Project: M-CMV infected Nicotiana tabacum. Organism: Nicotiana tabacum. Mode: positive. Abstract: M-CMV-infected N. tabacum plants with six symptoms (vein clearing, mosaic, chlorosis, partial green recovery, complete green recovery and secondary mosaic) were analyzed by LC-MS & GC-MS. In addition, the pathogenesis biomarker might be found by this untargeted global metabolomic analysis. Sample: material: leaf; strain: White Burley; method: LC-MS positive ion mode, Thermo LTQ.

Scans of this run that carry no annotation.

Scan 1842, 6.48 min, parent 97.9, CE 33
{"peakList": [[54.9,1.14],[69.0,1.82],[97.9,100.00]]}

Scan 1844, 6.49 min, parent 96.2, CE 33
{"peakList": [[94.9,100.00],[95.9,98.54]]}

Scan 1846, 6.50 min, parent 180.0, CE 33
{"peakList": [[132.1,20.45],[132.9,78.08],[134.0,77.15],[135.1,18.76],[146.9,4.99],[148.0,5.55],[151.1,6.21],[161.1,9.53],[162.2,21.40],[163.1,100.00]]}

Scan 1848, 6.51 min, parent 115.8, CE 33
{"peakList": [[70.0,2.84],[82.9,2.85],[83.9,98.49],[86.8,3.69],[88.0,2.17],[96.8,10.37],[97.9,3.36],[116.0,100.00]]}

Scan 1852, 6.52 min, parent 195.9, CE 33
{"peakList": [[163.9,100.00],[181.7,4.50]]}

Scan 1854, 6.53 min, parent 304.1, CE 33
{"peakList": [[199.0,18.70],[272.1,2.21],[285.5,3.82],[286.8,100.00]]}

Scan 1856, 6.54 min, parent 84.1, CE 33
{"peakList": [[83.9,100.00]]}

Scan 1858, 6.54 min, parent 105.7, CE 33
{"peakList": [[59.0,0.91],[59.9,3.53],[72.9,8.18],[77.9,1.04],[86.8,6.68],[88.0,14.70],[89.0,8.85],[89.8,1.87],[106.0,100.00]]}

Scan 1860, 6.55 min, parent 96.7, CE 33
{"peakList": [[67.9,0.53],[68.9,1.07],[96.9,100.00]]}

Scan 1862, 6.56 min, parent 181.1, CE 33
{"peakList": [[132.1,4.97],[132.9,58.30],[134.0,100.00],[135.0,26.05],[135.9,2.64],[148.9,10.93],[160.8,2.35],[162.0,4.64],[163.0,27.15],[164.0,4.39]]}

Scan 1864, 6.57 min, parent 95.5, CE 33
{"peakList": [[83.0,1.09],[95.9,100.00]]}

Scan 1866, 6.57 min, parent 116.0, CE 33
{"peakList": [[69.9,2.84],[83.8,100.00],[87.0,2.26],[88.0,2.73],[97.0,9.84],[97.9,3.48],[99.0,2.19],[116.0,93.70]]}

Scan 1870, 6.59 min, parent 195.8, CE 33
{"peakList": [[163.8,100.00],[178.0,2.59],[181.7,5.33]]}

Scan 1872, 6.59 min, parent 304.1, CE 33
{"peakList": [[199.1,18.90],[285.2,2.48],[286.7,100.00]]}

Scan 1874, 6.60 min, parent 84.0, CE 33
{"peakList": [[84.0,100.00]]}

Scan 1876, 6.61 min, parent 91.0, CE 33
{"peakList": [[89.9,100.00],[90.9,22.01]]}

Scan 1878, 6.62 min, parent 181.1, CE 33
{"peakList": [[132.1,4.07],[133.0,62.26],[134.0,100.00],[135.1,22.24],[148.9,11.37],[161.0,3.11],[162.0,4.45],[163.1,23.96],[164.1,3.97]]}

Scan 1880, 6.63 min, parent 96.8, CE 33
{"peakList": [[68.8,1.69],[96.9,100.00]]}

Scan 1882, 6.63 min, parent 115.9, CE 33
{"peakList": [[70.0,2.59],[83.0,3.67],[83.8,100.00],[86.8,3.41],[88.0,2.92],[96.9,13.78],[97.9,3.79],[115.9,85.40]]}

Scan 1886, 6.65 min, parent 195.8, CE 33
{"peakList": [[162.9,4.93],[163.8,100.00],[181.8,3.95]]}

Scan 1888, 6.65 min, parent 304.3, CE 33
{"peakList": [[199.2,15.92],[285.7,4.79],[286.9,100.00]]}

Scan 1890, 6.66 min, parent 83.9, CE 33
{"peakList": [[55.0,0.01],[77.0,0.01],[83.8,100.00]]}

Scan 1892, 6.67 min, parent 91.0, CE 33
{"peakList": [[90.0,100.00],[90.9,23.62]]}

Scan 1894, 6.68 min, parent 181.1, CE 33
{"peakList": [[132.0,3.45],[132.9,60.06],[134.0,100.00],[135.0,23.46],[149.0,15.05],[161.0,2.41],[162.1,7.34],[163.0,25.05],[164.1,2.95]]}

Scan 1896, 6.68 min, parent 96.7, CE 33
{"peakList": [[54.9,0.82],[69.0,0.86],[96.9,100.00]]}

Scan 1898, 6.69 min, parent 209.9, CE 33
{"peakList": [[134.0,3.09],[134.9,2.69],[164.0,5.47],[176.9,3.41],[177.9,100.00],[191.2,3.74],[193.0,36.16],[195.8,7.02]]}

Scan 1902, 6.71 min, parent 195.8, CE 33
{"peakList": [[163.7,100.00],[177.1,2.50],[178.0,2.51],[181.7,5.55]]}

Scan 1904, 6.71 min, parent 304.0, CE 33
{"peakList": [[199.0,19.31],[285.4,2.85],[286.9,100.00]]}

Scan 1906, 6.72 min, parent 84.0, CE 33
{"peakList": [[83.8,100.00]]}

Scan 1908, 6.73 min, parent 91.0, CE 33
{"peakList": [[61.9,2.29],[90.9,100.00]]}

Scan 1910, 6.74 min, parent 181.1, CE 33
{"peakList": [[132.1,4.20],[133.0,55.08],[134.0,100.00],[134.9,26.12],[136.1,2.84],[149.0,14.89],[160.9,2.20],[161.9,6.11],[163.0,23.18],[164.0,3.69]]}

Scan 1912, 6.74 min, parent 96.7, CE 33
{"peakList": [[54.9,1.02],[96.8,100.00]]}

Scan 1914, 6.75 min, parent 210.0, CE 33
{"peakList": [[133.9,2.59],[135.0,2.55],[164.0,5.37],[175.0,2.79],[177.9,100.00],[191.1,2.98],[192.6,13.61],[193.2,17.20],[195.7,5.35]]}

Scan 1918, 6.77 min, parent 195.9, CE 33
{"peakList": [[163.9,100.00],[177.1,2.44],[178.0,2.54],[181.8,3.65]]}

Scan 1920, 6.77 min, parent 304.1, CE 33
{"peakList": [[199.1,16.94],[285.3,2.18],[286.9,100.00]]}

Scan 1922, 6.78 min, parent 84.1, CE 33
{"peakList": [[83.9,100.00]]}

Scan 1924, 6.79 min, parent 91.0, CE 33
{"peakList": [[72.1,2.23],[72.9,2.41],[91.0,100.00]]}

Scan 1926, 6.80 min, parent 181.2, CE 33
{"peakList": [[132.3,4.42],[133.0,59.72],[134.0,100.00],[135.1,24.04],[136.0,2.89],[148.9,13.21],[160.9,2.57],[162.0,6.17],[163.1,21.74],[164.0,4.05]]}

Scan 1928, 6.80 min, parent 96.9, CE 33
{"peakList": [[68.9,1.35],[78.8,1.46],[96.9,100.00]]}

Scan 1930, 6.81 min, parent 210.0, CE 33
{"peakList": [[133.9,2.51],[135.0,3.20],[164.0,5.29],[175.0,2.01],[177.9,100.00],[191.0,3.24],[192.9,34.50],[195.6,5.81]]}

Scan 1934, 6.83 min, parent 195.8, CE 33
{"peakList": [[163.1,22.85],[163.8,100.00],[177.0,4.71],[178.0,5.71],[179.0,2.94],[181.9,5.28]]}

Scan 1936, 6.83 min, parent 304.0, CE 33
{"peakList": [[111.0,2.54],[198.9,26.25],[286.4,33.06],[287.0,100.00]]}

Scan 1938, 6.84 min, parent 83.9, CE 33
{"peakList": [[83.8,100.00]]}

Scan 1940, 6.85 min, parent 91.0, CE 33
{"peakList": [[72.8,4.97],[74.0,2.87],[90.9,100.00]]}

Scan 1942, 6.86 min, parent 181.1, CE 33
{"peakList": [[132.0,3.05],[133.0,57.23],[134.0,100.00],[135.0,30.00],[136.0,2.40],[148.9,6.68],[160.9,2.04],[162.0,4.47],[163.0,18.52],[164.1,3.26]]}

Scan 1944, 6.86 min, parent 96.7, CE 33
{"peakList": [[69.0,0.91],[78.8,1.15],[96.8,100.00]]}

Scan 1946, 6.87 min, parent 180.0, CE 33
{"peakList": [[132.0,20.12],[133.0,82.47],[134.0,49.37],[135.0,13.83],[146.9,10.03],[151.0,12.55],[152.1,4.51],[160.9,14.82],[162.0,19.32],[163.0,100.00]]}

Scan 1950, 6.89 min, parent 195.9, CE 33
{"peakList": [[133.0,2.18],[134.0,2.04],[149.0,2.08],[163.1,44.73],[163.9,100.00],[177.1,12.10],[178.0,12.01],[179.0,7.65],[181.7,8.47]]}

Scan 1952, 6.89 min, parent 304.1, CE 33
{"peakList": [[199.1,20.65],[286.1,10.52],[286.8,100.00]]}

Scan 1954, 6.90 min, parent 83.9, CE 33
{"peakList": [[55.0,0.01],[83.8,100.00]]}

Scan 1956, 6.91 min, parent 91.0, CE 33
{"peakList": [[72.9,5.33],[90.9,100.00]]}

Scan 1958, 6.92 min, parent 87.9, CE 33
{"peakList": [[86.9,7.85],[87.9,100.00]]}

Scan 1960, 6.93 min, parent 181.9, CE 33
{"peakList": [[133.0,49.37],[134.0,100.00],[135.1,37.30],[136.1,4.64],[148.9,4.62],[161.9,3.06],[163.1,5.72],[164.0,8.16]]}

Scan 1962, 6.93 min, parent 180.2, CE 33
{"peakList": [[132.1,8.89],[133.1,70.85],[134.0,100.00],[135.0,23.03],[146.9,3.89],[150.9,4.71],[152.0,2.43],[161.0,6.78],[162.1,15.12],[163.0,62.01]]}

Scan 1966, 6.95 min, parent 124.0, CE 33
{"peakList": [[68.0,9.54],[95.0,2.47],[106.1,7.27],[106.9,100.00],[123.9,81.45]]}

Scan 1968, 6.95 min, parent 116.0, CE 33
{"peakList": [[70.0,2.35],[83.9,100.00],[86.9,4.13],[88.1,2.45],[96.9,9.97],[97.8,2.72],[116.0,82.86]]}

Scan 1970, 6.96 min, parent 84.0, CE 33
{"peakList": [[54.9,0.01],[73.9,0.01],[83.8,100.00]]}

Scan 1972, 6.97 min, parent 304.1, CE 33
{"peakList": [[199.2,19.01],[286.8,100.00]]}

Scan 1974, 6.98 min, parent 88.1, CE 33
{"peakList": [[59.9,0.11],[71.0,0.31],[87.9,100.00]]}

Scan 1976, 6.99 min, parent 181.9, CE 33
{"peakList": [[133.1,54.98],[134.1,100.00],[135.1,43.58],[136.0,4.86],[148.8,2.23],[162.1,2.98],[163.2,6.99],[164.0,9.83],[165.1,2.40]]}

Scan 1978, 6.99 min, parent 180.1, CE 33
{"peakList": [[132.0,10.95],[133.0,77.34],[133.9,100.00],[135.0,23.67],[146.9,4.46],[150.9,5.70],[152.1,4.09],[161.0,10.42],[162.0,19.09],[162.9,79.59]]}

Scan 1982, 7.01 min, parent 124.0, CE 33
{"peakList": [[56.9,2.09],[67.9,8.28],[94.9,2.31],[105.9,5.61],[106.9,100.00],[124.0,78.91]]}

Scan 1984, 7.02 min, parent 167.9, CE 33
{"peakList": [[83.9,29.59],[84.8,5.83],[120.9,29.20],[122.0,17.25],[123.0,7.07],[139.1,13.96],[140.0,26.68],[148.9,35.16],[149.9,100.00],[151.0,63.72]]}

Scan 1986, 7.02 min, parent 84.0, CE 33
{"peakList": [[83.9,100.00]]}

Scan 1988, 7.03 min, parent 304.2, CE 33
{"peakList": [[199.1,16.99],[285.3,2.63],[285.9,3.56],[286.8,100.00]]}

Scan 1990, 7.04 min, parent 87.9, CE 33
{"peakList": [[87.0,10.53],[88.0,100.00]]}

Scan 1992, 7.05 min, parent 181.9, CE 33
{"peakList": [[132.9,46.02],[134.0,100.00],[135.0,36.35],[136.0,5.51],[161.8,2.98],[163.2,6.81],[164.0,15.01]]}

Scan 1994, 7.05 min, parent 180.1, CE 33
{"peakList": [[132.2,18.08],[132.9,88.87],[134.0,100.00],[135.0,28.44],[146.9,5.01],[151.0,9.23],[160.9,15.69],[162.1,25.37],[163.1,96.29],[180.1,4.47]]}

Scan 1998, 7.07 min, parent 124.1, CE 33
{"peakList": [[68.0,8.80],[106.4,18.38],[107.0,100.00],[123.9,82.28]]}

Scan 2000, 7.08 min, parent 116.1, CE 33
{"peakList": [[83.9,100.00],[87.1,3.66],[87.9,2.02],[97.0,6.85],[97.9,2.17],[98.9,2.39],[116.0,72.61]]}

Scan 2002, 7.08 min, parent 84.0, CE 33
{"peakList": [[83.9,100.00]]}

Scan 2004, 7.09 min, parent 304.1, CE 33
{"peakList": [[199.0,18.08],[286.1,7.98],[286.8,100.00]]}

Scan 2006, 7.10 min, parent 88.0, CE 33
{"peakList": [[86.9,7.70],[87.9,100.00]]}

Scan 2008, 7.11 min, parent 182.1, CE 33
{"peakList": [[133.1,49.95],[134.0,100.00],[135.0,38.57],[136.1,5.18],[161.0,2.14],[162.0,3.78],[163.3,8.02],[164.0,19.14],[165.0,3.58]]}

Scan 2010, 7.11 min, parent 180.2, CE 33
{"peakList": [[132.1,6.17],[133.0,70.80],[134.1,100.00],[135.1,23.28],[150.8,6.02],[151.9,2.70],[161.0,11.40],[162.0,15.86],[163.1,68.90],[180.0,2.61]]}

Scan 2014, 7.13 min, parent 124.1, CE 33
{"peakList": [[67.8,8.47],[106.1,6.09],[106.9,100.00],[124.0,68.31]]}

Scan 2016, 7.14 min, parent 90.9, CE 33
{"peakList": [[72.9,3.78],[90.9,100.00]]}

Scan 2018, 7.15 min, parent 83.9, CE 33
{"peakList": [[84.0,100.00]]}

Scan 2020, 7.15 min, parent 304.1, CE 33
{"peakList": [[199.1,20.97],[285.3,4.29],[286.4,22.36],[287.0,100.00]]}

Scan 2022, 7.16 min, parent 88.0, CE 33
{"peakList": [[87.0,9.49],[88.0,100.00]]}

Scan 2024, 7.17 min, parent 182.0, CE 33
{"peakList": [[132.9,47.49],[134.0,100.00],[134.9,41.80],[136.0,5.02],[161.9,2.94],[163.2,8.48],[163.9,20.90],[165.0,3.24]]}

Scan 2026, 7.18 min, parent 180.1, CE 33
{"peakList": [[132.1,13.85],[133.1,80.57],[134.0,100.00],[135.1,24.77],[146.8,4.03],[150.9,5.72],[160.9,16.69],[162.0,24.68],[163.1,80.47],[180.0,5.09]]}

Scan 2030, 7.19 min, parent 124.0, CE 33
{"peakList": [[67.8,9.16],[94.8,2.03],[105.9,6.25],[106.8,100.00],[124.0,70.41]]}

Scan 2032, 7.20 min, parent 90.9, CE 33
{"peakList": [[72.1,2.65],[90.9,100.00]]}

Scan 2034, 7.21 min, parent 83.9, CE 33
{"peakList": [[83.9,100.00]]}

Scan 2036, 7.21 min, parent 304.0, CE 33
{"peakList": [[199.1,21.40],[285.3,3.97],[286.3,23.58],[286.9,100.00]]}

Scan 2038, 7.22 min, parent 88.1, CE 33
{"peakList": [[86.8,6.81],[87.9,100.00]]}

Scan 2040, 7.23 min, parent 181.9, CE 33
{"peakList": [[133.0,50.93],[134.0,100.00],[135.0,42.38],[135.9,5.48],[162.0,2.90],[163.2,10.02],[163.9,19.02],[165.0,3.12]]}

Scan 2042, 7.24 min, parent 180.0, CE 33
{"peakList": [[132.0,12.85],[133.1,94.53],[134.0,77.54],[135.0,25.90],[147.0,6.10],[151.0,11.74],[152.0,6.32],[161.0,25.12],[162.2,43.87],[163.0,100.00]]}

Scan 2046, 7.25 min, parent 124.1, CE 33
{"peakList": [[67.8,8.09],[106.1,7.08],[106.9,100.00],[123.9,72.85]]}

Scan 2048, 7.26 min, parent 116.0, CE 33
{"peakList": [[83.8,100.00],[86.8,3.90],[87.9,3.27],[96.9,8.36],[98.0,3.68],[115.9,79.74]]}

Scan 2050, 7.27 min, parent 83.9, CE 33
{"peakList": [[83.9,100.00]]}

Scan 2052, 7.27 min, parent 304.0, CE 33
{"peakList": [[110.9,2.84],[199.1,23.82],[286.4,43.85],[287.0,100.00]]}

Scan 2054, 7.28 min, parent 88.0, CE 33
{"peakList": [[87.0,7.97],[87.9,100.00]]}

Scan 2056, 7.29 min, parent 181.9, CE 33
{"peakList": [[133.0,46.24],[134.0,100.00],[135.0,36.99],[136.1,4.78],[161.9,3.27],[163.2,7.92],[163.9,14.83]]}

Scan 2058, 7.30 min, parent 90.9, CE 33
{"peakList": [[72.8,5.79],[91.0,100.00]]}

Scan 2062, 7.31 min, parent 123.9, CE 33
{"peakList": [[67.8,9.14],[95.0,2.52],[106.1,7.81],[107.0,100.00],[123.8,78.03]]}

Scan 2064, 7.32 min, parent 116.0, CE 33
{"peakList": [[69.9,2.09],[74.0,2.01],[83.9,100.00],[86.9,3.91],[87.9,3.00],[96.9,9.33],[98.0,3.85],[99.0,2.52],[115.9,75.15]]}

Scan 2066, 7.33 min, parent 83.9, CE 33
{"peakList": [[83.9,100.00]]}

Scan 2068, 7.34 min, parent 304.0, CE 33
{"peakList": [[199.0,22.90],[285.4,6.05],[286.5,43.14],[287.1,100.00]]}
